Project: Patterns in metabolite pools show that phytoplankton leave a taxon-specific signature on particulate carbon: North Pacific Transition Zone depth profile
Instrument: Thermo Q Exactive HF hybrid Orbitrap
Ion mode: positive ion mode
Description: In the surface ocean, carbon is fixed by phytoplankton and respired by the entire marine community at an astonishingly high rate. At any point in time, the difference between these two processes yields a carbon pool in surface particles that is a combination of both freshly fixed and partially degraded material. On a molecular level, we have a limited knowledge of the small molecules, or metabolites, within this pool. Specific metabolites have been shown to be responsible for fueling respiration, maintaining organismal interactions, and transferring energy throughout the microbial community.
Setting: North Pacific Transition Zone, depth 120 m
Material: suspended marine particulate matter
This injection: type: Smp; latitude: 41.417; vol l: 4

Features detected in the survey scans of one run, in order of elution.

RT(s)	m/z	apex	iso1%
243	64.065	3.0e4	-
244	551.209	3.7e4	-
244	210.124	3.1e4	-
244	192.138	3.0e4	-
246	115.557	3.7e4	-
247	342.218	3.6e4	-
247	214.127	3.6e4	-
247	374.228	3.3e4	-
247	209.128	3.3e4	-
250	145.097	3.9e4	-
250	201.113	3.0e4	-
250	168.088	3.0e4	-
251	115.087	8.4e4	-
251	120.102	3.2e4	-
252	150.077	3.0e4	-
253	85.040	9.9e4	-
254	146.093	4.2e4	-
255	251.985	4.6e4	-
256	177.132	3.1e4	-
258	539.711	3.8e4	-
258	419.192	3.1e4	-
259	258.170	3.7e4	-
259	218.103	3.1e4	-
259	128.107	4.6e4	-
260	122.547	3.4e4	-
260	270.279	3.1e4	-
261	383.153	2.0e5	13
261	115.123	8.3e4	-
261	339.621	4.0e4	-
261	192.138	3.0e4	-
262	158.096	3.0e4	-
263	467.134	4.0e4	-
263	170.081	3.1e4	-
264	112.062	4.1e4	-
264	283.165	3.9e4	-
264	154.053	3.8e4	-
265	421.233	3.3e4	-
266	166.046	4.8e4	-
266	194.093	4.1e4	-
266	90.055	3.1e4	-
267	147.092	3.5e4	-
269	127.033	5.2e4	-
269	289.121	5.0e4	-
269	115.557	3.4e4	-
270	143.154	4.5e4	-
270	209.103	3.2e4	-
270	100.051	3.1e4	-
270	479.192	8.2e4	-
272	269.107	5.3e4	-
272	141.047	3.3e4	-
273	273.089	2.1e5	-
273	122.547	3.4e4	-
273	73.532	3.0e4	-
274	397.912	1.4e5	-
274	484.177	4.1e4	-
274	316.285	3.8e4	-
274	284.295	3.5e4	-
274	220.133	3.4e4	-
274	154.061	3.4e4	-
274	106.053	3.4e4	-
276	212.894	3.1e4	-
277	196.144	4.1e4	-
277	177.055	3.8e4	-
277	211.300	3.4e4	-
277	161.082	3.0e4	-
278	122.006	3.4e4	-
278	148.039	3.2e4	-
279	285.030	9.4e4	-
279	208.108	4.2e4	-
279	150.085	3.1e4	-
280	85.051	4.1e4	-
280	165.139	3.4e4	-
281	108.056	3.7e4	-
281	269.035	4.0e4	-
281	153.091	3.7e4	-
281	169.134	3.6e4	-
282	209.129	3.3e4	-
283	329.622	3.4e4	-
284	93.045	3.5e4	-
284	423.120	3.1e4	-
287	347.150	7.1e4	-
287	188.128	3.2e4	-
287	238.119	3.2e4	-
287	165.139	3.2e4	-
287	203.129	3.0e4	-
287	64.065	3.0e4	-
288	137.059	6.5e4	-
288	386.042	4.2e4	-
288	115.050	4.1e4	-
288	135.102	3.8e4	-
288	133.076	3.2e4	-
289	435.167	3.9e4	-
289	144.077	3.4e4	-
290	192.138	3.4e4	-
290	218.103	3.0e4	-
291	399.911	1.2e5	-
291	100.051	3.3e4	-
292	421.233	4.1e4	-
292	149.060	3.6e4	-
292	122.547	3.5e4	-
292	214.127	3.4e4	-
292	168.088	3.2e4	-
292	382.200	3.1e4	-
292	308.197	3.1e4	-
293	212.033	3.4e4	-
293	243.593	3.0e4	-
293	210.124	3.0e4	-
293	198.080	8.1e4	-
294	212.895	3.1e4	-
298	262.144	3.5e4	-
299	414.260	3.9e4	-
299	112.059	3.5e4	-
299	196.097	3.4e4	-
299	183.102	3.3e4	-
300	166.083	3.5e4	-
301	206.129	4.1e4	-
301	178.986	3.0e4	-
302	126.086	4.4e4	-
302	121.072	3.8e4	-
304	243.134	3.7e4	-
304	209.129	3.5e4	-
305	120.066	3.2e4	-
305	115.557	3.1e4	-
306	114.066	1.8e5	-
308	193.002	3.5e4	-
309	319.055	4.5e4	-
310	362.067	3.9e4	-
311	209.052	8.1e4	-
311	174.103	4.0e4	-
312	338.086	5.5e4	-
312	719.235	3.4e4	-
312	97.065	3.0e4	-
313	358.113	4.5e4	-
313	530.142	3.5e4	-
313	319.042	3.1e4	-
313	229.191	3.0e4	-
314	300.192	1.3e5	-
314	399.911	7.1e4	-
314	508.148	4.2e4	-
314	191.129	4.1e4	-
314	421.233	3.8e4	-
314	188.118	3.5e4	-
314	104.107	3.3e4	-
315	476.656	3.6e4	-
315	115.095	3.6e4	-
315	203.129	3.4e4	-
315	166.072	3.0e4	-
316	397.912	8.4e4	-
316	301.176	5.5e4	-
316	111.075	3.7e4	-
316	226.108	3.1e4	-
317	297.160	6.1e4	-
317	282.148	4.1e4	-
317	242.284	3.3e4	-
317	172.097	3.1e4	-
318	113.084	4.0e4	-
320	212.894	3.2e4	-
320	135.092	3.1e4	-
321	221.095	1.5e5	-
321	200.049	1.2e5	-
321	539.711	5.1e4	-
321	161.096	4.6e4	-
322	155.118	4.9e4	-
322	318.170	3.5e4	-
322	249.185	3.2e4	-
322	167.101	3.1e4	-
323	198.112	1.3e5	-
323	192.113	5.8e4	-
323	280.121	3.7e4	-
323	154.086	3.4e4	-
323	184.108	3.3e4	-
323	211.300	3.2e4	-
324	219.124	4.9e4	-
324	222.149	4.6e4	-
324	196.116	4.6e4	-
325	199.181	8.1e4	-
325	91.095	5.4e4	-
325	332.186	5.1e4	-
325	274.274	4.5e4	-
325	165.139	4.3e4	-
325	365.141	4.1e4	-
325	166.083	4.1e4	-
325	297.290	3.8e4	-
325	186.222	3.7e4	-
325	97.992	3.0e4	-
325	120.091	3.0e4	-
325	194.129	7.0e4	-
325	249.123	4.1e4	-
325	240.123	4.1e4	-
325	168.088	3.2e4	-
326	127.061	1.0e5	-
326	400.973	7.2e4	-
326	136.022	4.7e4	-
326	158.081	4.5e4	-
326	183.113	4.1e4	-
326	206.129	3.9e4	-
327	312.909	1.0e5	-
327	356.938	9.1e4	-
327	539.712	5.7e4	-
327	276.093	5.5e4	-
